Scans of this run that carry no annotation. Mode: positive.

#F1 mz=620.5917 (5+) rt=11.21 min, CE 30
221.1382: 100%
229.6517: 34%
243.1515: 40%
251.6643: 28%
613.7824: 52%
613.9830: 32%
616.9868: 40%
617.1877: 67%
617.3882: 44%
617.5881: 30%

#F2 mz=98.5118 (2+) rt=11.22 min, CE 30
53.0393: 9%
55.0549: 12%
57.9352: 15%
68.2211: 54%
70.0653: 9%
70.5838: 9%
72.9372: 10%
79.0543: 28%
81.0700: 100%
87.0040: 15%

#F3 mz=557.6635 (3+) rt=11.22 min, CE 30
133.0857: 45%
149.0232: 27%
177.1119: 21%
193.0493: 68%
221.1383: 11%
237.0755: 100%
238.0789: 10%
281.1021: 7%
700.9315: 6%
709.4446: 12%

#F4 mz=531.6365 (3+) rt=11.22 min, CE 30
110.0361: 51%
133.0857: 93%
149.0231: 33%
177.1118: 47%
193.0493: 64%
199.1250: 19%
221.1384: 27%
237.0756: 100%
238.0786: 14%
281.1017: 25%

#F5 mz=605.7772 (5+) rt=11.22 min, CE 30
221.1383: 100%
229.6518: 25%
243.1511: 37%
251.6645: 24%
265.1646: 24%
602.1743: 31%
602.3733: 79%
602.5729: 46%
602.7745: 25%
605.7813: 30%

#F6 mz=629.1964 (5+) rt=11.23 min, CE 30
221.1383: 100%
229.6516: 32%
243.1514: 32%
251.6646: 27%
622.5870: 43%
622.7881: 31%
625.7930: 49%
625.9932: 83%
626.1932: 72%
626.3943: 31%

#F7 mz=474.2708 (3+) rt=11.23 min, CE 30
103.0388: 25%
110.0361: 100%
133.0857: 33%
149.0232: 13%
177.1119: 15%
193.0493: 26%
237.0755: 13%
281.1017: 19%
325.1277: 17%
369.1538: 12%

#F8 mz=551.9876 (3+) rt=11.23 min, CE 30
133.0858: 53%
149.0233: 25%
177.1120: 27%
193.0494: 61%
199.1248: 7%
221.1384: 13%
237.0758: 100%
238.0791: 11%
281.1021: 11%
454.2931: 6%

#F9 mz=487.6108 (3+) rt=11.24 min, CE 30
110.0361: 100%
110.5378: 11%
133.0857: 44%
149.0232: 16%
176.0755: 12%
177.1121: 18%
193.0495: 21%
237.0756: 12%
281.1020: 19%
325.1284: 13%

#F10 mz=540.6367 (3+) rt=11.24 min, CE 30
124.0805: 9%
133.0857: 60%
149.0233: 26%
177.1120: 33%
193.0494: 48%
199.1250: 12%
221.1384: 13%
237.0757: 100%
238.0790: 11%
281.1021: 14%

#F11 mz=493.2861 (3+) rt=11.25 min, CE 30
110.0362: 100%
110.5378: 14%
133.0858: 56%
149.0233: 14%
176.0755: 11%
177.1119: 23%
193.0496: 22%
237.0758: 14%
281.1019: 20%
325.1289: 13%

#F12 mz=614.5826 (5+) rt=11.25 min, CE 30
221.1385: 100%
229.6517: 26%
243.1515: 40%
251.6646: 20%
265.1645: 28%
273.6777: 21%
283.1753: 22%
610.9785: 45%
611.1787: 49%
611.3814: 40%

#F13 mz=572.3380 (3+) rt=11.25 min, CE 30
133.0857: 47%
149.0233: 29%
177.1119: 20%
193.0493: 67%
221.1385: 10%
237.0756: 100%
238.0789: 11%
281.1019: 8%
731.4584: 10%
731.9579: 6%

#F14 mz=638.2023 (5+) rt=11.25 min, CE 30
221.1384: 100%
229.6520: 29%
243.1512: 33%
265.1646: 26%
621.3120: 65%
631.3936: 38%
634.5986: 43%
634.7986: 74%
634.9971: 57%
638.2047: 28%

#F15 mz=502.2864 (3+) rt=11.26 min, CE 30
110.0362: 100%
110.5379: 14%
133.0858: 52%
149.0234: 17%
176.0755: 12%
177.1121: 20%
193.0495: 24%
237.0758: 19%
281.1021: 22%
325.1283: 15%

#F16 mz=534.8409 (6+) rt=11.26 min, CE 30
221.1386: 100%
221.6404: 20%
229.6519: 17%
237.0758: 31%
243.1518: 43%
251.6644: 21%
265.1645: 26%
283.1752: 25%
327.2024: 17%
517.1726: 15%

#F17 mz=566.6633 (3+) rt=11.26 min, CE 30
133.0858: 54%
149.0233: 26%
177.1121: 26%
193.0494: 55%
199.1252: 8%
221.1385: 13%
237.0758: 100%
238.0792: 11%
243.1515: 6%
281.1021: 12%

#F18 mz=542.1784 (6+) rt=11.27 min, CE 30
229.6515: 18%
237.0759: 100%
243.1516: 32%
251.6642: 18%
265.1652: 20%
281.1023: 25%
283.1747: 18%
325.1290: 16%
481.6077: 14%
487.2844: 16%

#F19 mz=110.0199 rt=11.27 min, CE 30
57.2098: 16%
62.1807: 15%
68.2894: 100%
97.4231: 52%
98.7287: 15%

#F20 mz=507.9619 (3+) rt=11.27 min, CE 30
110.0361: 100%
110.5377: 12%
133.0858: 62%
149.0232: 14%
177.1120: 28%
193.0493: 27%
221.1384: 11%
237.0757: 15%
281.1020: 19%
325.1286: 14%

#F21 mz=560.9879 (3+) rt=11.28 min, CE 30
124.0805: 12%
133.0857: 92%
149.0233: 31%
177.1119: 46%
193.0493: 52%
199.1250: 20%
221.1382: 24%
237.0756: 100%
243.1516: 10%
281.1018: 22%

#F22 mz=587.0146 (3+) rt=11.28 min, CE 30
133.0857: 44%
149.0232: 24%
177.1119: 19%
193.0493: 59%
221.1382: 10%
237.0756: 100%
238.0790: 10%
281.1019: 10%
753.4710: 12%
753.9719: 6%

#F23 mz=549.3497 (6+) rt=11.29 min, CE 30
229.6520: 43%
237.0759: 45%
243.1517: 100%
251.6640: 43%
265.1646: 79%
283.1753: 57%
327.2011: 51%
371.2289: 33%
531.3920: 38%
635.3867: 33%

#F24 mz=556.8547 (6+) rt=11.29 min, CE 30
229.6517: 18%
237.0757: 100%
243.1513: 30%
251.6649: 14%
265.1648: 19%
281.1021: 22%
283.1751: 15%
325.1284: 15%
327.2013: 13%
496.2839: 13%

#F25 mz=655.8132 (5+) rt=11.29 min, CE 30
229.6514: 44%
243.1515: 83%
251.6654: 38%
265.1644: 48%
283.1748: 55%
649.0031: 36%
652.2106: 75%
652.4073: 100%
652.6093: 89%
655.8181: 48%

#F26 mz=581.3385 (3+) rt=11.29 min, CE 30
133.0857: 58%
149.0232: 28%
177.1119: 28%
193.0493: 54%
199.1251: 8%
221.1383: 12%
237.0756: 100%
238.0790: 10%
281.1018: 14%
753.4714: 6%

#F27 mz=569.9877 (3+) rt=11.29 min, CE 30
124.0805: 11%
133.0858: 69%
149.0233: 23%
177.1120: 40%
193.0493: 48%
199.1252: 13%
221.1383: 18%
237.0757: 100%
238.0789: 11%
281.1019: 16%

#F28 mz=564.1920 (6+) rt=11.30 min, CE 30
237.0758: 57%
243.1514: 100%
251.6639: 56%
265.1643: 73%
273.6774: 47%
283.1741: 51%
309.1916: 46%
327.2011: 49%
353.2169: 41%
558.6873: 40%

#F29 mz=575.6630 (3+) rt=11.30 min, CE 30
124.0805: 16%
133.0858: 100%
149.0233: 25%
155.0989: 13%
177.1120: 57%
193.0494: 45%
199.1250: 17%
221.1384: 27%
237.0757: 83%
281.1018: 21%

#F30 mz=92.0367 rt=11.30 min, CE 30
52.0187: 100%
89.0018: 61%
89.8817: 30%

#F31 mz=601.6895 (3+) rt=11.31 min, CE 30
133.0858: 42%
149.0233: 24%
177.1120: 22%
193.0494: 58%
221.1384: 11%
237.0757: 100%
238.0791: 10%
281.1020: 11%
775.4844: 12%
775.9854: 7%

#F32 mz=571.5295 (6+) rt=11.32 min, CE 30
237.0757: 100%
243.1512: 36%
251.6646: 20%
265.1646: 19%
281.1018: 25%
283.1752: 16%
309.1910: 13%
327.2013: 15%
357.2787: 68%
516.6343: 23%

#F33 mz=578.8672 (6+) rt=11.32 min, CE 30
243.1512: 100%
251.6646: 40%
265.1644: 57%
273.6774: 27%
283.1743: 35%
309.1914: 34%
317.7040: 24%
327.2014: 35%
353.2159: 32%
371.2270: 24%

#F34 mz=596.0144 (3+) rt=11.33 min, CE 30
124.0806: 11%
133.0858: 80%
149.0233: 32%
177.1120: 43%
193.0494: 62%
199.1250: 12%
221.1385: 18%
237.0757: 100%
238.0791: 12%
281.1020: 23%

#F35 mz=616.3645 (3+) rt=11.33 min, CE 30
133.0858: 39%
149.0234: 23%
177.1120: 20%
193.0494: 55%
221.1385: 11%
237.0757: 100%
238.0790: 10%
281.1020: 13%
797.4971: 12%
797.9992: 8%

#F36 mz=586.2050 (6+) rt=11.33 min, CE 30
243.1514: 100%
251.6648: 67%
265.1646: 67%
273.6778: 54%
281.1021: 96%
283.1751: 69%
325.1284: 59%
462.2030: 53%
531.3092: 66%
545.9875: 50%

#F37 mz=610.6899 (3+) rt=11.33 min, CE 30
133.0858: 54%
149.0234: 22%
177.1120: 26%
193.0495: 50%
199.1251: 8%
221.1384: 16%
237.0758: 100%
238.0790: 8%
281.1022: 15%
797.4984: 8%

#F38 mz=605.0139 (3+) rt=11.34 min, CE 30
133.0858: 100%
146.0937: 12%
149.0233: 25%
177.1120: 58%
193.0495: 44%
199.1252: 21%
221.1384: 29%
237.0758: 93%
243.1515: 15%
281.1021: 19%

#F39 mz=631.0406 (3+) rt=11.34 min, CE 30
133.0858: 39%
149.0233: 23%
177.1120: 21%
193.0494: 58%
221.1383: 11%
237.0757: 100%
238.0792: 10%
281.1021: 12%
819.5108: 14%
820.0125: 9%

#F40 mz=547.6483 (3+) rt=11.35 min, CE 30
133.0858: 100%
149.0233: 34%
176.0753: 13%
177.1120: 42%
193.0494: 49%
221.1384: 17%
237.0758: 28%
281.1019: 36%
325.1283: 23%
369.1541: 12%

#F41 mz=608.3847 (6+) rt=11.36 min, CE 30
251.6647: 84%
265.1642: 100%
283.1750: 77%
327.2007: 67%
353.2171: 56%
591.3601: 67%
602.5478: 64%
602.7137: 77%
605.3790: 99%
605.5451: 79%

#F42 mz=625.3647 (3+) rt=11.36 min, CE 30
133.0857: 71%
149.0232: 25%
177.1119: 41%
193.0493: 49%
199.1251: 11%
221.1383: 20%
237.0756: 100%
238.0789: 10%
243.1514: 9%
281.1019: 20%

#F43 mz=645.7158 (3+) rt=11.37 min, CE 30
133.0858: 42%
149.0234: 21%
177.1120: 21%
193.0495: 55%
221.1384: 12%
237.0757: 100%
238.0792: 10%
281.1021: 15%
645.7166: 10%
841.5233: 11%

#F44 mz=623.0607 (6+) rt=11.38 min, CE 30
265.1646: 100%
273.6782: 53%
283.1750: 65%
309.1908: 46%
327.2008: 44%
353.2184: 40%
371.2262: 35%
617.3901: 55%
620.0593: 57%
620.2241: 55%

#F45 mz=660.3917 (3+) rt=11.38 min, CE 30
149.0234: 19%
177.1121: 22%
193.0495: 51%
221.1385: 12%
237.0759: 100%
238.0793: 11%
281.1022: 15%
660.3929: 16%
863.5381: 13%
864.0394: 9%

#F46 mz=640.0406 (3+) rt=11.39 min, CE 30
133.0858: 100%
149.0234: 23%
155.0990: 13%
177.1121: 61%
193.0496: 49%
199.1252: 22%
221.1385: 30%
237.0759: 70%
281.1022: 20%
325.1286: 14%

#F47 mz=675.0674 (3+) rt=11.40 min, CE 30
149.0234: 24%
177.1120: 20%
193.0495: 58%
221.1384: 10%
237.0758: 100%
238.0792: 13%
281.1020: 15%
675.0673: 8%
885.5502: 9%
886.0526: 9%

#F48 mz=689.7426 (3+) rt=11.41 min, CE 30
149.0233: 20%
177.1120: 21%
193.0495: 52%
221.1384: 11%
237.0758: 100%
238.0791: 12%
281.1020: 14%
689.7439: 16%
907.5632: 11%
908.0639: 12%

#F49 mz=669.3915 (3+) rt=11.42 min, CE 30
149.0232: 29%
177.1119: 69%
193.0493: 59%
199.1249: 24%
221.1382: 39%
237.0757: 100%
243.1514: 15%
251.6644: 12%
281.1018: 27%
325.1283: 21%

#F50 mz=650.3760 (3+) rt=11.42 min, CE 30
149.0234: 28%
177.1121: 38%
193.0495: 68%
221.1384: 18%
237.0758: 100%
238.0792: 13%
281.1020: 26%
325.1284: 14%
650.3768: 13%
849.0164: 9%

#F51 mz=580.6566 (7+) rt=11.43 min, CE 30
281.1022: 100%
282.1056: 12%
283.1752: 28%
309.1914: 16%
325.1282: 71%
327.2010: 20%
353.2161: 14%
369.1542: 39%
413.1797: 21%
415.2535: 13%

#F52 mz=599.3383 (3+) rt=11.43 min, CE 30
124.0805: 17%
133.0857: 100%
146.0936: 12%
149.0233: 19%
177.1120: 52%
193.0494: 23%
199.1249: 16%
221.1382: 24%
237.0757: 22%
281.1019: 19%

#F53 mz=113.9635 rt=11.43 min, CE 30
52.5242: 18%
63.5314: 18%
66.7733: 16%
68.2774: 35%
68.2813: 100%
80.8734: 18%
97.4218: 40%
101.4231: 16%

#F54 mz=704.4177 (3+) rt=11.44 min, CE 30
149.0233: 23%
177.1119: 30%
193.0493: 53%
221.1382: 14%
237.0756: 100%
238.0788: 11%
281.1018: 24%
325.1279: 12%
704.4188: 23%
929.5758: 11%

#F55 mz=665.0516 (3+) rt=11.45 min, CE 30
149.0233: 29%
177.1120: 32%
193.0495: 65%
199.1253: 10%
221.1385: 16%
237.0757: 100%
238.0787: 11%
281.1021: 32%
325.1285: 17%
665.0529: 12%

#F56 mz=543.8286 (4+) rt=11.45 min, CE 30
177.1120: 39%
193.0495: 73%
194.0531: 8%
199.1254: 13%
221.1387: 18%
237.0758: 100%
238.0788: 11%
281.1021: 10%
719.0923: 10%
719.4289: 9%

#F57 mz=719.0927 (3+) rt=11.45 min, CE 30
149.0234: 23%
177.1121: 27%
193.0495: 55%
221.1385: 13%
237.0759: 100%
281.1021: 24%
325.1284: 13%
713.4197: 10%
719.0925: 27%
951.5873: 10%

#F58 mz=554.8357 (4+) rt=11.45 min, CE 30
177.1121: 39%
193.0495: 82%
194.0527: 10%
199.1252: 13%
221.1385: 18%
237.0759: 100%
238.0792: 13%
281.1020: 17%
325.1282: 11%
734.1034: 8%

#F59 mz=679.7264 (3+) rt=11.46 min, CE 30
149.0232: 31%
177.1119: 35%
193.0493: 67%
221.1385: 15%
237.0757: 100%
238.0791: 14%
251.0548: 14%
281.1021: 36%
325.1282: 21%
679.7278: 21%

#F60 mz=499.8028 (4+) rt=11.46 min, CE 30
149.0231: 40%
176.0755: 54%
177.1119: 96%
193.0494: 88%
198.0883: 33%
221.1383: 55%
237.0757: 46%
281.1018: 100%
325.1285: 72%
369.1542: 50%

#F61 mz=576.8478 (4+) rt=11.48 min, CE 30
177.1120: 38%
193.0494: 80%
199.1250: 12%
221.1383: 20%
237.0757: 100%
238.0794: 12%
243.1511: 8%
281.1021: 21%
325.1283: 13%
763.4539: 8%

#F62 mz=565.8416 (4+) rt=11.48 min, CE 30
177.1120: 42%
193.0494: 70%
199.1252: 14%
221.1384: 22%
237.0757: 100%
238.0792: 11%
243.1511: 10%
281.1020: 17%
369.1543: 8%
748.7797: 10%

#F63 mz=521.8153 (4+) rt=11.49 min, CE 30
149.0233: 41%
176.0754: 54%
177.1120: 100%
193.0494: 95%
198.0887: 43%
221.1384: 56%
237.0756: 52%
281.1020: 99%
325.1283: 75%
369.1544: 45%

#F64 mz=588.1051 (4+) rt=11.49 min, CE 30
177.1120: 34%
193.0495: 67%
194.0531: 8%
199.1251: 12%
221.1383: 19%
237.0758: 100%
238.0790: 12%
281.1021: 17%
355.2632: 65%
373.2737: 37%

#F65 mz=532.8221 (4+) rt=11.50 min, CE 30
149.0233: 41%
176.0754: 42%
177.1120: 87%
193.0494: 100%
198.0887: 28%
221.1386: 42%
237.0758: 59%
281.1020: 92%
325.1283: 73%
369.1544: 44%

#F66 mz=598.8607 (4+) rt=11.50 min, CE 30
177.1120: 39%
193.0494: 70%
199.1252: 11%
221.1385: 22%
237.0758: 100%
238.0791: 13%
281.1020: 22%
325.1285: 13%
369.1552: 9%
594.8544: 11%

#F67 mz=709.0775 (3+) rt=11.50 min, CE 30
149.0233: 44%
176.0756: 12%
177.1120: 50%
193.0495: 100%
221.1384: 19%
237.0757: 97%
281.1020: 57%
325.1284: 36%
369.1544: 24%
709.0779: 25%

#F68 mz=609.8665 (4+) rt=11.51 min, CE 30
176.0753: 8%
177.1118: 40%
193.0493: 73%
199.1249: 13%
221.1384: 23%
237.0755: 100%
238.0788: 11%
281.1017: 26%
325.1283: 14%
369.1548: 9%

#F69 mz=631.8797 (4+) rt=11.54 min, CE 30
177.1118: 46%
193.0493: 73%
199.1251: 16%
221.1381: 26%
237.0756: 100%
238.0788: 12%
281.1019: 33%
325.1279: 21%
369.1543: 11%
627.8748: 12%

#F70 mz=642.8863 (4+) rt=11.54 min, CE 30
177.1119: 45%
193.0493: 77%
199.1250: 12%
221.1383: 23%
237.0756: 100%
238.0788: 14%
281.1018: 35%
325.1280: 20%
369.1544: 13%
638.8822: 13%

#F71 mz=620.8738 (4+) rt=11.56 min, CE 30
176.0753: 30%
177.1119: 90%
193.0493: 100%
199.1250: 23%
221.1384: 52%
237.0756: 75%
281.1019: 87%
325.1282: 64%
369.1542: 35%
616.8699: 25%

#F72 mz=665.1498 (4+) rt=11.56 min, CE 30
193.0493: 89%
199.1251: 15%
221.1383: 30%
237.0756: 100%
238.0790: 14%
281.1017: 61%
325.1280: 43%
369.1544: 22%
660.8950: 18%
665.1522: 17%

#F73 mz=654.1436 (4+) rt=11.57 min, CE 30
193.0494: 97%
199.1252: 26%
221.1383: 43%
237.0757: 100%
281.1019: 76%
325.1283: 54%
369.1544: 29%
649.6381: 20%
649.8886: 39%
650.1372: 23%

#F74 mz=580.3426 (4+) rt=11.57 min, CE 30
176.0753: 18%
177.1121: 58%
193.0493: 100%
199.1252: 20%
221.1385: 27%
237.0757: 96%
238.0789: 15%
281.1020: 42%
325.1283: 27%
369.1544: 17%

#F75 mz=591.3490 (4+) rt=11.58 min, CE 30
176.0753: 20%
177.1119: 70%
193.0493: 100%
198.0886: 13%
199.1250: 21%
221.1383: 37%
237.0756: 90%
281.1018: 51%
325.1283: 31%
369.1542: 22%

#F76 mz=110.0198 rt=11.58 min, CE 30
68.1607: 22%
68.1647: 100%
74.2496: 16%
75.2449: 16%
85.0235: 13%
86.9283: 14%
96.4597: 19%
97.4232: 77%
97.6506: 15%
107.8436: 17%

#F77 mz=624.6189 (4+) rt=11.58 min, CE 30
176.0757: 18%
177.1121: 62%
193.0495: 100%
199.1250: 20%
221.1383: 31%
237.0758: 98%
238.0794: 15%
281.1021: 50%
325.1283: 31%
369.1548: 18%

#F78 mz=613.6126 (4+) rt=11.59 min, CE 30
176.0755: 20%
177.1120: 74%
193.0494: 100%
199.1250: 22%
221.1383: 40%
237.0758: 100%
243.1511: 16%
281.1020: 56%
325.1281: 31%
369.1550: 19%

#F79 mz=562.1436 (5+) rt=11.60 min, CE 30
193.0493: 100%
198.0884: 24%
199.1249: 38%
221.1383: 59%
237.0756: 94%
243.1511: 23%
281.1017: 87%
325.1281: 60%
369.1542: 40%
413.1807: 21%

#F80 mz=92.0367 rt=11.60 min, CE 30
52.0186: 100%
59.9307: 24%
89.0018: 87%

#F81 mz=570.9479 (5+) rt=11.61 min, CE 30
198.0886: 24%
199.1251: 37%
221.1383: 60%
237.0757: 100%
243.1512: 21%
281.1019: 86%
325.1283: 58%
355.2628: 24%
369.1543: 35%
413.1796: 18%

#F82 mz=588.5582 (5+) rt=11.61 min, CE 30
221.1381: 52%
237.0755: 100%
243.1510: 18%
281.1019: 85%
325.1280: 58%
355.2633: 42%
369.1544: 33%
373.2734: 30%
413.1811: 17%
585.1555: 13%

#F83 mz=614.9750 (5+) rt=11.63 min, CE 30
221.1383: 50%
237.0757: 100%
238.0788: 13%
243.1515: 18%
265.1641: 12%
281.1019: 61%
283.1744: 11%
325.1281: 40%
369.1541: 26%
413.1806: 12%

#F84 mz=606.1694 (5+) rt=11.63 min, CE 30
221.1383: 44%
237.0758: 100%
238.0789: 12%
243.1514: 15%
265.1642: 11%
281.1019: 64%
283.1746: 10%
325.1282: 42%
369.1550: 24%
413.1804: 13%

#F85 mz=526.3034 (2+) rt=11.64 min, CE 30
73.0287: 31%
87.0440: 29%
88.0231: 22%
89.0596: 100%
110.0360: 94%
133.0856: 62%
163.0386: 21%
177.1118: 25%
193.0492: 21%
207.0650: 72%

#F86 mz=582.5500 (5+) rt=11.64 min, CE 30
221.1383: 71%
237.0757: 100%
243.1513: 24%
265.1644: 20%
281.1019: 85%
282.1048: 16%
283.1744: 17%
325.1283: 57%
369.1542: 43%
413.1804: 19%

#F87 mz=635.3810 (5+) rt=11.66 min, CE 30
221.1384: 48%
237.0757: 100%
238.0790: 13%
243.1514: 17%
265.1643: 12%
281.1020: 59%
325.1282: 37%
369.1544: 25%
413.1798: 14%
635.3851: 27%

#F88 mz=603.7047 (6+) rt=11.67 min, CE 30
251.6640: 13%
265.1645: 20%
281.1020: 100%
282.1056: 16%
283.1747: 22%
325.1281: 74%
326.1320: 14%
327.2007: 15%
369.1543: 49%
413.1802: 22%

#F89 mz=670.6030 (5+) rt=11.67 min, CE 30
237.0758: 100%
238.0793: 14%
243.1515: 22%
265.1649: 17%
281.1020: 80%
282.1060: 14%
283.1750: 16%
325.1285: 52%
369.1545: 33%
413.1799: 13%

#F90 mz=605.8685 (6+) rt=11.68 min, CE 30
265.1643: 23%
281.1019: 100%
283.1747: 18%
325.1282: 64%
327.2012: 15%
369.1546: 43%
385.0916: 29%
413.1807: 22%
429.1187: 16%
473.1438: 16%

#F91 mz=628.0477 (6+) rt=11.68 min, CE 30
265.1645: 25%
273.6779: 13%
281.1020: 100%
282.1048: 15%
283.1747: 22%
309.1905: 14%
325.1282: 67%
327.2014: 13%
369.1544: 44%
413.1799: 21%

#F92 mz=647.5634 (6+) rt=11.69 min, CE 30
281.1019: 100%
282.1054: 14%
283.1751: 22%
307.1189: 12%
309.1911: 14%
325.1283: 71%
326.1323: 12%
327.2009: 16%
369.1546: 42%
413.1810: 21%

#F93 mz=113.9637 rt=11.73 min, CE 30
50.3433: 77%
52.0712: 96%
54.6628: 90%
59.1675: 78%
59.2782: 83%
70.3602: 100%
90.8266: 82%
108.2399: 90%

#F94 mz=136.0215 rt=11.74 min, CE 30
51.9204: 12%
69.0813: 42%
100.0099: 11%
136.0215: 100%

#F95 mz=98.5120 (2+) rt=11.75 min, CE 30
55.0548: 17%
56.9429: 13%
57.9354: 48%
70.0654: 15%
72.9375: 43%
79.0544: 34%
81.0701: 100%
87.0041: 19%
113.9634: 20%
131.9741: 18%

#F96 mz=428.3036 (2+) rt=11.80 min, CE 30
87.0441: 34%
89.0596: 100%
97.4219: 21%
110.0360: 32%
117.0908: 86%
133.0856: 73%
175.1331: 18%
177.1117: 25%
193.0492: 28%
606.4051: 18%

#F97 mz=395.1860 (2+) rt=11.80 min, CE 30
59.0496: 42%
87.0440: 23%
89.0595: 7%
117.0908: 14%
175.1323: 8%
184.0440: 24%
206.0572: 100%
206.5590: 26%
303.1148: 21%
385.0907: 6%

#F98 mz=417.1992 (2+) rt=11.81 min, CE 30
89.0596: 11%
133.0857: 5%
184.0440: 23%
206.0571: 100%
206.5589: 22%
303.1147: 11%
325.1280: 19%
325.6297: 7%
385.0914: 8%
429.1171: 5%

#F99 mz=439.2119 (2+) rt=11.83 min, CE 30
89.0596: 15%
133.0857: 7%
184.0439: 22%
206.0571: 100%
206.5588: 21%
325.1278: 18%
347.1409: 18%
347.6426: 7%
385.0910: 10%
429.1175: 6%

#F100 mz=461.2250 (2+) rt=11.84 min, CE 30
89.0596: 21%
133.0856: 10%
184.0439: 24%
206.0571: 100%
206.5588: 20%
325.1277: 8%
347.1410: 21%
369.1540: 18%
377.6669: 9%
385.0910: 13%

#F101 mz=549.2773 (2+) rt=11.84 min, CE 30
89.0596: 56%
110.0360: 55%
133.0856: 35%
149.0232: 40%
193.0492: 100%
206.0572: 19%
237.0755: 44%
385.0912: 38%
429.1174: 26%
435.7379: 15%

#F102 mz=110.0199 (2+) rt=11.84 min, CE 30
53.2632: 18%
53.8378: 16%
68.5535: 100%
75.5206: 16%
97.4252: 44%
129.1755: 15%
142.0407: 15%
189.8282: 16%
209.1662: 17%

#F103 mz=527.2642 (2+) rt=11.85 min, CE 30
87.0441: 24%
89.0597: 84%
110.0361: 69%
133.0857: 44%
149.0233: 34%
193.0494: 100%
206.0573: 59%
237.0757: 45%
385.0914: 31%
429.1181: 24%

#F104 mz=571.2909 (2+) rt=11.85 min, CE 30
87.0440: 15%
89.0597: 62%
110.0361: 53%
133.0857: 39%
149.0233: 39%
193.0493: 100%
206.0573: 25%
237.0757: 46%
385.0914: 38%
429.1177: 41%

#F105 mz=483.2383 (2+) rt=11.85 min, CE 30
89.0597: 25%
133.0857: 11%
184.0440: 27%
193.0493: 9%
206.0573: 100%
206.5589: 21%
347.1410: 11%
369.1543: 18%
385.0913: 14%
391.1672: 13%

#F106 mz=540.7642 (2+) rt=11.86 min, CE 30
89.0597: 85%
110.0361: 69%
133.0857: 52%
149.0233: 47%
184.0441: 22%
193.0494: 100%
206.0574: 60%
237.0757: 52%
385.0914: 24%
429.1180: 25%

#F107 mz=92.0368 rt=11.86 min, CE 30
52.0188: 100%
59.9308: 47%
89.0019: 73%

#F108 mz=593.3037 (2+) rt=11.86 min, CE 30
89.0596: 70%
110.0360: 54%
133.0856: 46%
149.0232: 39%
177.1118: 18%
193.0492: 100%
206.0572: 35%
237.0755: 49%
385.0911: 39%
429.1174: 54%

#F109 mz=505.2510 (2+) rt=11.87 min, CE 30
89.0596: 29%
133.0856: 16%
184.0440: 28%
193.0492: 10%
206.0572: 100%
206.5588: 19%
369.1540: 11%
385.0913: 16%
391.1669: 13%
399.6801: 10%

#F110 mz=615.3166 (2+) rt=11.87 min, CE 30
87.0441: 23%
89.0597: 89%
110.0361: 63%
133.0857: 62%
149.0233: 42%
193.0494: 100%
206.0574: 43%
237.0757: 50%
385.0913: 44%
429.1177: 64%

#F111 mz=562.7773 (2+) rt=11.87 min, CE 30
89.0597: 96%
110.0361: 66%
133.0857: 56%
149.0233: 39%
184.0441: 30%
193.0494: 88%
206.0574: 100%
237.0757: 42%
385.0914: 31%
429.1177: 30%

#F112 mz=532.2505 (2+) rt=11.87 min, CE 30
89.0597: 56%
110.0361: 28%
133.0858: 32%
149.0232: 18%
184.0441: 39%
193.0494: 34%
206.0574: 100%
206.5590: 17%
237.0755: 14%
385.0916: 16%

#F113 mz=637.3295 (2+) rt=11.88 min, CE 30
89.0596: 100%
110.0361: 66%
133.0857: 77%
149.0233: 42%
177.1119: 31%
193.0493: 99%
206.0573: 51%
237.0756: 49%
385.0913: 52%
429.1176: 80%

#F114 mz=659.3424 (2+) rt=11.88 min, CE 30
110.0361: 70%
133.0857: 97%
149.0232: 46%
177.1119: 38%
193.0493: 100%
206.0573: 56%
237.0755: 51%
385.0913: 62%
429.1176: 88%
473.1438: 21%

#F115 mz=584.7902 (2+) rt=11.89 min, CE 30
87.0441: 21%
89.0597: 81%
110.0361: 40%
133.0857: 54%
149.0233: 26%
177.1120: 22%
184.0441: 32%
193.0494: 51%
206.0573: 100%
237.0757: 22%

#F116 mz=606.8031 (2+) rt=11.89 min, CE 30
87.0441: 32%
89.0597: 100%
110.0361: 60%
133.0857: 71%
149.0233: 29%
177.1120: 29%
193.0494: 61%
206.0573: 78%
237.0758: 26%
429.1178: 26%

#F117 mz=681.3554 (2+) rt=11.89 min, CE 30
110.0361: 68%
133.0857: 100%
149.0233: 51%
177.1119: 40%
193.0493: 97%
206.0574: 72%
237.0757: 44%
385.0915: 61%
429.1178: 91%
473.1440: 28%

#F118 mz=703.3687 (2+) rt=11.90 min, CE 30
110.0361: 50%
133.0857: 100%
149.0233: 43%
177.1119: 43%
193.0493: 80%
206.0573: 67%
237.0756: 38%
385.0914: 54%
429.1177: 90%
473.1436: 30%

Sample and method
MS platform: Thermo Scientific Q Exactive Plus
Accession: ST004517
